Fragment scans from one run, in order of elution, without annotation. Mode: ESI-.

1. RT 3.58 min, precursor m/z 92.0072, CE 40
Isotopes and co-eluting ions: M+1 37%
m/z (Th) | Height
52.2905 | 100
52.4199 | 83
57.1034 | 87
57.3674 | 83
58.0101 | 92
63.7308 | 95
67.5158 | 89

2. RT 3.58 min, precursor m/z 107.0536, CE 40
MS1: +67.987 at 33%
m/z (Th) | Height
60.0445 | 4
64.9990 | 3
75.0362 | 13
76.0395 | 100
87.9256 | 14
103.9205 | 7
107.0538 | 18

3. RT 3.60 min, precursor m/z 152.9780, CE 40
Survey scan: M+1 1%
m/z (Th) | Height
64.9986 | 11
66.9943 | 23
108.9887 | 37
110.9844 | 100
152.9778 | 3

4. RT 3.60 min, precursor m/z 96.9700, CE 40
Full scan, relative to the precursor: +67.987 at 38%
m/z (Th) | Height
78.9590 | 100
96.9699 | 21

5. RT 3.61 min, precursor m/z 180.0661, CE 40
m/z (Th) | Height
68.9955 | 7
72.0089 | 5
86.9866 | 5
87.9255 | 5
90.9987 | 3
92.9204 | 11
92.9941 | 69
103.9207 | 5
112.9856 | 19
119.0499 | 7
122.9590 | 4
134.9875 | 5
136.9833 | 100
150.9534 | 7
158.9511 | 5
163.0395 | 7
164.0430 | 3
180.0666 | 4

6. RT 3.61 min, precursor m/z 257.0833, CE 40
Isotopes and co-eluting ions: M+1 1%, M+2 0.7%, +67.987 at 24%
m/z (Th) | Height
74.0157 | 17
82.9896 | 9
87.9257 | 5
99.0552 | 13
102.9491 | 62
103.9206 | 16
114.0734 | 11
126.0733 | 5
126.9791 | 11
127.0770 | 14
146.9383 | 46
171.0667 | 17
172.0698 | 39
187.0900 | 5
188.0930 | 48
189.0963 | 100
210.0752 | 8
211.0782 | 15

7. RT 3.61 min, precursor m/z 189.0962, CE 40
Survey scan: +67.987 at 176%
m/z (Th) | Height
74.0157 | 3
85.0296 | 3
87.0090 | 5
87.9255 | 26
100.9537 | 6
102.9492 | 100
103.9206 | 22
105.9359 | 2
111.0088 | 7
119.9150 | 2
123.9460 | 2
127.0767 | 3
146.9383 | 7
172.0696 | 2

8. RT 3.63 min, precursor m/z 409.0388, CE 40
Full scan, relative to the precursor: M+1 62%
m/z (Th) | Height
78.9591 | 100
96.9701 | 20
146.9609 | 2
167.0205 | 15
168.0235 | 5
241.0116 | 3

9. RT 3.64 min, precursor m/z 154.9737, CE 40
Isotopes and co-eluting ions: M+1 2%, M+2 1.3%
m/z (Th) | Height
64.9986 | 2
66.9943 | 25
89.0247 | 3
108.9887 | 8
110.9844 | 100
154.9737 | 9

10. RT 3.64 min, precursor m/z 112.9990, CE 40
m/z (Th) | Height
68.9955 | 100
84.9907 | 5

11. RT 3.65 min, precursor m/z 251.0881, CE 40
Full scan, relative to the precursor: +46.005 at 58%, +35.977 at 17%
m/z (Th) | Height
71.0139 | 26
80.9654 | 35
112.9858 | 52
114.0380 | 33
115.0414 | 88
116.9285 | 100
121.0878 | 36
158.9493 | 22
184.0656 | 27
185.0687 | 93

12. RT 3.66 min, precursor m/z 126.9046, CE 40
m/z (Th) | Height
80.9938 | 1
82.9463 | 1
82.9895 | 53
83.0504 | 9
84.9852 | 43
98.9848 | 5
99.0097 | 1
99.0461 | 1
126.9046 | 100

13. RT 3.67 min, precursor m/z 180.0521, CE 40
m/z (Th) | Height
87.9255 | 2
90.9985 | 2
92.9202 | 2
92.9941 | 71
103.9206 | 3
107.0617 | 5
108.0649 | 3
109.0681 | 3
112.9857 | 5
122.9586 | 3
134.9877 | 4
136.9832 | 100
150.9535 | 5
158.9505 | 30
160.9462 | 20
163.0259 | 2
180.0523 | 6

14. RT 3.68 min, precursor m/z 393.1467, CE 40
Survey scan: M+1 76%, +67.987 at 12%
m/z (Th) | Height
76.9977 | 4
78.9590 | 13
90.0014 | 4
96.9700 | 4
137.0568 | 9
138.0603 | 44
139.0636 | 100
140.0480 | 3
140.0700 | 9

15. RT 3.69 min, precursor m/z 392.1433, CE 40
m/z (Th) | Height
76.9977 | 6
78.9590 | 33
90.0014 | 4
96.9701 | 8
135.0504 | 2
136.0540 | 2
137.0568 | 9
138.0603 | 41
139.0636 | 100
140.0484 | 4
140.0699 | 8

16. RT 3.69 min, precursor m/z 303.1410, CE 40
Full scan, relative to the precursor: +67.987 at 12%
m/z (Th) | Height
73.0397 | 4
99.0471 | 5
117.0570 | 10
124.0604 | 6
126.0765 | 4
135.0675 | 3
154.0631 | 3
155.0664 | 9
166.0637 | 6
167.0664 | 39
168.0697 | 100
169.0825 | 6
170.0853 | 15
183.0806 | 6
184.0649 | 6
184.0924 | 5
185.0961 | 14
303.1409 | 4

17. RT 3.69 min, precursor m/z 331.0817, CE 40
m/z (Th) | Height
61.9881 | 10
78.9590 | 100
79.9574 | 17
80.9651 | 31
81.9714 | 12
96.9700 | 42
129.0484 | 9
130.0521 | 25
133.0517 | 2
153.0664 | 7
162.0224 | 5
180.0329 | 8
181.0389 | 6
182.0115 | 6
200.0226 | 13
257.0535 | 2

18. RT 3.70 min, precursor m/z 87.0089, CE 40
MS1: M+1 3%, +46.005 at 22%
m/z (Th) | Height
57.7852 | 5
60.9929 | 9
63.5435 | 6
63.6045 | 6
67.1410 | 6
84.9853 | 13
87.0089 | 100

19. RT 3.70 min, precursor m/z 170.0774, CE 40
m/z (Th) | Height
109.0388 | 11
110.0419 | 59
125.0652 | 19
126.0685 | 80
127.0756 | 3
137.0286 | 22
138.0320 | 98
139.0390 | 4
153.0474 | 13
154.0507 | 66
168.0710 | 2
170.0775 | 100

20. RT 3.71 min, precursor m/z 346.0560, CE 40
m/z (Th) | Height
78.9591 | 81
79.9573 | 2
80.9653 | 3
96.9701 | 11
110.9853 | 89
113.0268 | 2
114.0299 | 30
115.0333 | 100
118.0413 | 2
120.9693 | 3
134.0470 | 26
135.0506 | 7
153.9989 | 2
155.0022 | 16
168.0054 | 3
211.0008 | 54
212.0043 | 13

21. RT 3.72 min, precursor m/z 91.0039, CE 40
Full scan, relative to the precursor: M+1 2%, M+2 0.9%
m/z (Th) | Height
51.6699 | 8
52.4794 | 6
61.0480 | 6
69.7805 | 6
71.8175 | 6
79.0773 | 9
84.3233 | 7
89.0247 | 100

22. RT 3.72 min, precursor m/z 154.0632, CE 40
m/z (Th) | Height
64.9986 | 5
66.9942 | 23
78.9590 | 76
108.9887 | 15
110.0544 | 10
110.9844 | 100
111.0578 | 43
125.0005 | 41
154.0631 | 14

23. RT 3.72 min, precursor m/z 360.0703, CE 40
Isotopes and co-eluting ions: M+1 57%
m/z (Th) | Height
78.9590 | 31
96.9701 | 2
110.9852 | 43
134.0468 | 100
135.0505 | 29
136.0544 | 3
152.9953 | 10
161.0465 | 2
164.9951 | 2
168.0055 | 4

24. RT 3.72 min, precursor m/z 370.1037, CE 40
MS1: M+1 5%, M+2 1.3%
m/z (Th) | Height
78.9590 | 29
96.9700 | 2
110.9852 | 36
138.0602 | 22
139.0636 | 100
140.0700 | 7
155.0020 | 10
168.0697 | 2

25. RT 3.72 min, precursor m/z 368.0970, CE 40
m/z (Th) | Height
78.9590 | 27
110.9852 | 41
137.0567 | 5
138.0602 | 34
139.0636 | 100
155.0020 | 11

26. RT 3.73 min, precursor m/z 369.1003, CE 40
m/z (Th) | Height
78.9590 | 27
96.9701 | 2
110.9852 | 37
137.0567 | 3
138.0602 | 26
139.0636 | 100
140.0700 | 4
155.0022 | 9

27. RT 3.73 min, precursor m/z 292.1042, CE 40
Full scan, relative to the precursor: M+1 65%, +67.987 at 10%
m/z (Th) | Height
89.0246 | 6
112.0337 | 3
130.0869 | 6
137.0286 | 3
138.0319 | 16
139.0381 | 3
154.0551 | 20
155.0585 | 100
156.0649 | 21
161.0463 | 10
162.0499 | 3

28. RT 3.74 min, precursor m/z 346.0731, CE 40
m/z (Th) | Height
61.9880 | 4
78.9590 | 17
79.9573 | 17
80.9652 | 27
81.9714 | 4
110.9852 | 8
115.0332 | 13
134.0468 | 4
137.0828 | 4
139.0443 | 10
140.0476 | 100
141.0539 | 23
179.0015 | 4
180.0076 | 6
211.0006 | 9
276.1028 | 5
277.1062 | 22
278.1119 | 4

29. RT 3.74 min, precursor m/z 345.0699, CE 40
m/z (Th) | Height
61.9881 | 3
78.9590 | 12
79.9573 | 13
80.9652 | 23
110.9851 | 6
114.0298 | 3
115.0332 | 9
134.0469 | 3
137.0829 | 4
139.0443 | 20
140.0476 | 100
141.0539 | 18
165.0777 | 3
180.0076 | 3
211.0003 | 5
276.1028 | 9
277.1060 | 20
278.1116 | 3

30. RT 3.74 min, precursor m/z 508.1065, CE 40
m/z (Th) | Height
78.9590 | 100
96.9700 | 76
135.0309 | 7
136.0352 | 3
139.0443 | 6
140.0475 | 16
276.1028 | 3

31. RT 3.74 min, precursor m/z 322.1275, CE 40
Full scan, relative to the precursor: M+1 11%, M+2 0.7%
m/z (Th) | Height
78.9592 | 3
131.0823 | 3
133.0511 | 2
138.0602 | 19
139.0448 | 30
139.0635 | 92
140.0477 | 100
140.0700 | 15
141.0537 | 11
142.0983 | 2
143.1014 | 2
152.1018 | 2
189.0968 | 2
276.1012 | 5
277.1058 | 10

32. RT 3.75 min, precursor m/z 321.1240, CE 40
m/z (Th) | Height
78.9591 | 6
131.0817 | 7
138.0406 | 9
138.0604 | 26
139.0446 | 39
139.0635 | 100
140.0476 | 97
140.0699 | 10
141.0539 | 6
142.0982 | 9
150.0417 | 8
151.0467 | 7
152.1019 | 7
189.0954 | 4
275.0978 | 3
276.1021 | 3
277.1059 | 9
278.1482 | 3

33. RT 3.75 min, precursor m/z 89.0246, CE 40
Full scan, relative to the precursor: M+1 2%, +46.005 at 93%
m/z (Th) | Height
60.9930 | 9
63.0708 | 2
69.9762 | 2
87.0092 | 2
89.0247 | 100

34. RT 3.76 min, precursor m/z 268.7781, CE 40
m/z (Th) | Height
135.0309 | 100
136.0350 | 48
137.0394 | 9
267.0727 | 3

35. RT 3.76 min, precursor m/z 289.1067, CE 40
m/z (Th) | Height
88.0407 | 2
111.0499 | 2
112.0339 | 2
128.0352 | 3
137.0287 | 11
138.0321 | 13
152.0490 | 2
153.0518 | 13
154.0552 | 80
155.0586 | 100
156.0652 | 5
228.1060 | 2

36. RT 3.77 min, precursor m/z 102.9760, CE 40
m/z (Th) | Height
102.9761 | 100
103.0402 | 1

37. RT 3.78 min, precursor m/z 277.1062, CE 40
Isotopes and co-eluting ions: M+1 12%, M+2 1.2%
m/z (Th) | Height
139.0444 | 21
140.0477 | 100
141.0540 | 15
277.1068 | 4

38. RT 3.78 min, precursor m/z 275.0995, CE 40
m/z (Th) | Height
138.0412 | 4
139.0444 | 35
140.0478 | 100
141.0540 | 5

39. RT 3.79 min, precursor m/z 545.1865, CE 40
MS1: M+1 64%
m/z (Th) | Height
135.0310 | 100
136.0350 | 34
137.0387 | 4
138.0414 | 3
139.0443 | 27
140.0477 | 96
141.0540 | 11
267.0726 | 35
268.0766 | 26
269.0804 | 6
275.1001 | 5
276.1029 | 19
277.1064 | 30
278.1115 | 4

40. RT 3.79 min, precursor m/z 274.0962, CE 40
m/z (Th) | Height
138.0410 | 13
139.0443 | 84
140.0477 | 100
141.0541 | 5
155.0582 | 4

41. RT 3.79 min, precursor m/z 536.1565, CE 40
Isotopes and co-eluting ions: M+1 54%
m/z (Th) | Height
78.9591 | 8
96.9701 | 3
135.0310 | 100
136.0349 | 31
137.0392 | 4
140.0478 | 2
267.0727 | 33
268.0765 | 24
269.0806 | 6

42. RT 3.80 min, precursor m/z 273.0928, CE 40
m/z (Th) | Height
126.9046 | 2
135.0308 | 3
136.0345 | 4
137.0377 | 6
138.0410 | 29
139.0444 | 73
140.0477 | 100
141.0540 | 6
154.0549 | 4
155.0583 | 5
233.1140 | 2

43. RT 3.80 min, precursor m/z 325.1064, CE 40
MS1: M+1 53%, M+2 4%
m/z (Th) | Height
79.9571 | 5
80.9652 | 6
106.9810 | 15
124.0070 | 100
125.0106 | 8
126.0027 | 2
146.0817 | 3
178.0175 | 8
195.0439 | 42
196.0472 | 10
223.0387 | 46
224.0420 | 13
251.0341 | 3
325.1065 | 70

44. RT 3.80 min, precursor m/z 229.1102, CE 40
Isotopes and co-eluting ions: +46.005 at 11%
m/z (Th) | Height
154.0748 | 3
165.1035 | 11
166.1068 | 54
167.1102 | 100
184.9494 | 2
185.0690 | 5

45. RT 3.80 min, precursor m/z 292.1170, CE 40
m/z (Th) | Height
68.9955 | 48
78.9592 | 5
98.0253 | 14
112.0340 | 2
112.9857 | 43
130.0871 | 12
131.0915 | 2
136.1072 | 6
137.0286 | 3
138.0322 | 17
142.0507 | 3
144.0573 | 3
154.0554 | 17
155.0586 | 100
156.0650 | 18
180.0522 | 16
186.0716 | 2
205.1929 | 8

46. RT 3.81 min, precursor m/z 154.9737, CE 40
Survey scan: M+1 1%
m/z (Th) | Height
64.9986 | 2
66.9943 | 26
108.9888 | 6
110.9844 | 100
154.9738 | 9

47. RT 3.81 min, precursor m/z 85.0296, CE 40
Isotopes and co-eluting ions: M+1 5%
m/z (Th) | Height
65.0016 | 1
82.9541 | 1
83.0254 | 2
85.0297 | 100

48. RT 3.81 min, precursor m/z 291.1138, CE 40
m/z (Th) | Height
78.9591 | 12
80.9655 | 3
96.9701 | 11
98.0253 | 21
130.0869 | 10
137.0283 | 3
138.0320 | 13
140.0477 | 3
142.0508 | 4
144.0572 | 2
145.0975 | 3
154.0554 | 25
155.0587 | 100
156.0649 | 12
180.0521 | 9
181.0555 | 3
205.1927 | 7
244.0224 | 7

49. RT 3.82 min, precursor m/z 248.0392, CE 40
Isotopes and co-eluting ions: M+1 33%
m/z (Th) | Height
61.9880 | 7
135.0310 | 22
136.0343 | 6
137.0465 | 5
163.0257 | 16
164.0292 | 5
165.0287 | 4
180.0522 | 100
181.0557 | 37
182.0590 | 4

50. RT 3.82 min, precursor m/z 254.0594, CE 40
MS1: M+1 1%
m/z (Th) | Height
136.0349 | 3
139.0444 | 6
140.0477 | 22
142.0633 | 5
168.0425 | 6
169.0458 | 16
170.0453 | 4
184.0659 | 2
185.0690 | 31
186.0724 | 100

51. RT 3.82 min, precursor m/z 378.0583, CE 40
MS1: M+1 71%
m/z (Th) | Height
78.9591 | 29
96.9701 | 100
180.0523 | 4

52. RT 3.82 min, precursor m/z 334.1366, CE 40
m/z (Th) | Height
78.9591 | 6
79.9571 | 7
80.9653 | 7
108.9876 | 14
124.0071 | 5
125.0104 | 24
126.0138 | 100
135.0310 | 6
182.0311 | 4
183.0344 | 6
198.0543 | 6
199.0577 | 17
200.0608 | 34
227.0526 | 7
228.0556 | 24
229.0589 | 37
258.0567 | 4
334.1369 | 25

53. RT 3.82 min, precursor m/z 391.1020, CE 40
m/z (Th) | Height
78.9591 | 31
96.9701 | 100
135.0314 | 2
140.0477 | 5
169.0457 | 3
180.0522 | 9
181.0558 | 10
182.0590 | 2
184.0658 | 3
185.0690 | 7
186.0724 | 22
325.1071 | 2

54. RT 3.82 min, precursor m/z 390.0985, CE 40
m/z (Th) | Height
78.9591 | 32
96.9701 | 100
135.0309 | 4
140.0477 | 5
163.0260 | 3
169.0457 | 4
180.0523 | 22
181.0557 | 9
185.0692 | 7
186.0724 | 29

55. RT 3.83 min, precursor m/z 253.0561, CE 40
m/z (Th) | Height
135.0309 | 7
136.0348 | 4
139.0443 | 7
140.0477 | 19
142.0632 | 4
168.0424 | 5
169.0458 | 15
170.0458 | 3
184.0659 | 6
185.0690 | 38
186.0724 | 100

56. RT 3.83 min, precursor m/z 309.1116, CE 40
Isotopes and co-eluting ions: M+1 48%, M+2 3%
m/z (Th) | Height
63.9622 | 4
64.9700 | 5
71.0501 | 6
87.0566 | 6
99.0457 | 2
115.0512 | 3
116.0716 | 2
146.0819 | 100
147.0853 | 28
148.0884 | 3
217.1187 | 13
218.1221 | 5

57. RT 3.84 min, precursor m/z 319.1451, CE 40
m/z (Th) | Height
63.9622 | 5
64.9700 | 6
75.0635 | 6
90.0667 | 6
104.0623 | 3
110.0193 | 2
119.0644 | 3
121.0882 | 2
150.0953 | 6
151.0986 | 40
152.1019 | 100
225.1455 | 6
226.1489 | 10

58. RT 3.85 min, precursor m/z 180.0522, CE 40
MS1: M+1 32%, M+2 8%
m/z (Th) | Height
66.0096 | 5
92.0259 | 2
92.9941 | 11
108.0459 | 5
122.0232 | 19
124.0150 | 6
133.0154 | 6
135.0310 | 100
136.0343 | 28
136.9834 | 16
137.0466 | 22
138.0568 | 9
149.0104 | 2
163.0259 | 33
164.0294 | 9
165.0287 | 19
166.0321 | 8
180.0522 | 86

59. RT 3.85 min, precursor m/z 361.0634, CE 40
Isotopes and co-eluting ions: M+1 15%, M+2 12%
m/z (Th) | Height
78.9591 | 10
96.9605 | 100
110.9853 | 7
126.9049 | 6
129.0251 | 30
130.0329 | 31
137.0353 | 11
156.0426 | 21
159.0353 | 5
165.0776 | 21
180.0522 | 17
181.0552 | 5
189.1138 | 11
206.0753 | 5
217.1087 | 81
218.1130 | 16
251.0964 | 26
252.1002 | 6

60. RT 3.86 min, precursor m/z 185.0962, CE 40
m/z (Th) | Height
68.0164 | 6
114.0488 | 2
126.0363 | 15
128.0284 | 3
138.0318 | 12
139.0442 | 29
140.0477 | 100
141.0600 | 6
142.0628 | 16
143.0472 | 3
154.0270 | 2
168.0422 | 10
169.0457 | 35
169.0695 | 5
170.0453 | 13
185.0963 | 8

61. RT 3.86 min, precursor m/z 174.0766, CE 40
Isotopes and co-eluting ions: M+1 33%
m/z (Th) | Height
74.0246 | 9
118.9659 | 41
146.9608 | 100
147.9643 | 3

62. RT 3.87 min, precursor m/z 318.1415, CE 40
m/z (Th) | Height
63.9621 | 5
64.9700 | 8
74.0601 | 2
75.0635 | 8
89.0633 | 2
90.0667 | 7
104.0623 | 3
110.0192 | 2
119.0644 | 3
121.0880 | 2
150.0952 | 10
151.0985 | 52
152.1019 | 100
224.1418 | 2
225.1455 | 7
226.1490 | 8

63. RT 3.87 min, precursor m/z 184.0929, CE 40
m/z (Th) | Height
68.0163 | 6
114.0492 | 3
116.9284 | 7
126.0365 | 13
128.0282 | 4
138.0317 | 9
138.0411 | 6
138.0552 | 6
139.0442 | 40
140.0476 | 100
141.0595 | 5
142.0449 | 6
142.0630 | 16
167.0383 | 4
168.0425 | 17
169.0455 | 32
170.0456 | 18
184.0927 | 5

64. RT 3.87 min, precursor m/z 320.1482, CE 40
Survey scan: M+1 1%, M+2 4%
m/z (Th) | Height
63.9621 | 4
64.9700 | 5
75.0636 | 8
90.0667 | 6
104.0624 | 3
119.0645 | 3
121.0883 | 2
151.0986 | 29
152.1019 | 100
225.1454 | 5
226.1489 | 12

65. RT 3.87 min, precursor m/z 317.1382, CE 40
m/z (Th) | Height
63.9621 | 9
64.9700 | 11
74.0602 | 5
75.0636 | 8
89.0634 | 3
90.0667 | 9
104.0622 | 4
119.0646 | 3
121.0879 | 3
122.0721 | 4
148.0882 | 3
149.0919 | 5
150.0952 | 23
151.0985 | 100
152.1019 | 83
224.1422 | 4
225.1454 | 9
226.1483 | 3

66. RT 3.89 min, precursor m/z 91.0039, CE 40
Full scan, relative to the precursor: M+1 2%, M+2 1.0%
m/z (Th) | Height
55.6115 | 6
63.9306 | 7
71.1143 | 7
82.0465 | 7
89.0248 | 100

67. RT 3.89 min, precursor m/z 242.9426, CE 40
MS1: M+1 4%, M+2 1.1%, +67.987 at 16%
m/z (Th) | Height
78.9591 | 7
80.9652 | 4
96.9698 | 5
107.0456 | 5
118.9659 | 8
146.9608 | 100
166.0614 | 4
174.9555 | 21
186.0728 | 8

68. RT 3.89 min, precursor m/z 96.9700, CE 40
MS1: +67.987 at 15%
m/z (Th) | Height
78.9590 | 100
96.9699 | 19

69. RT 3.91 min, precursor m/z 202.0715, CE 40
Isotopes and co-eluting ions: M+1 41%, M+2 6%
m/z (Th) | Height
59.0134 | 15
72.0453 | 32
73.0293 | 56
88.0407 | 20
97.0665 | 24
98.0253 | 11
99.0456 | 48
102.0564 | 100
103.0598 | 20
114.0922 | 51
115.0954 | 18
116.0715 | 27
128.0349 | 79
129.0385 | 15
140.0713 | 12
142.0502 | 23
158.0818 | 27
160.0612 | 18

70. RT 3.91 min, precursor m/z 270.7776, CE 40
m/z (Th) | Height
73.0294 | 3
74.0327 | 10
75.0361 | 19
76.0395 | 26
120.0564 | 4
121.0880 | 4
126.9047 | 100
131.0818 | 7
135.0307 | 4
136.0346 | 8
137.0387 | 5
140.0475 | 3
268.7779 | 5
270.7772 | 30

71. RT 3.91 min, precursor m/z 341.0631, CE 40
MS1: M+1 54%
m/z (Th) | Height
78.9590 | 27
96.9700 | 100

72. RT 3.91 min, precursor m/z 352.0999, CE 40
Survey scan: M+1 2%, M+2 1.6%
m/z (Th) | Height
78.9590 | 31
96.9700 | 100

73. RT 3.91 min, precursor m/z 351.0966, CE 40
m/z (Th) | Height
78.9590 | 28
96.9700 | 100

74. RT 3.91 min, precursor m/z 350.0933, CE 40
m/z (Th) | Height
78.9590 | 28
96.9700 | 100

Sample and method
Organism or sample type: Caenorhabditis elegans
Method: negative mode
Treatment: heat shock
Fraction: 4-4.5 min
Sample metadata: fractionation: fraction 4-4.5 min
Project: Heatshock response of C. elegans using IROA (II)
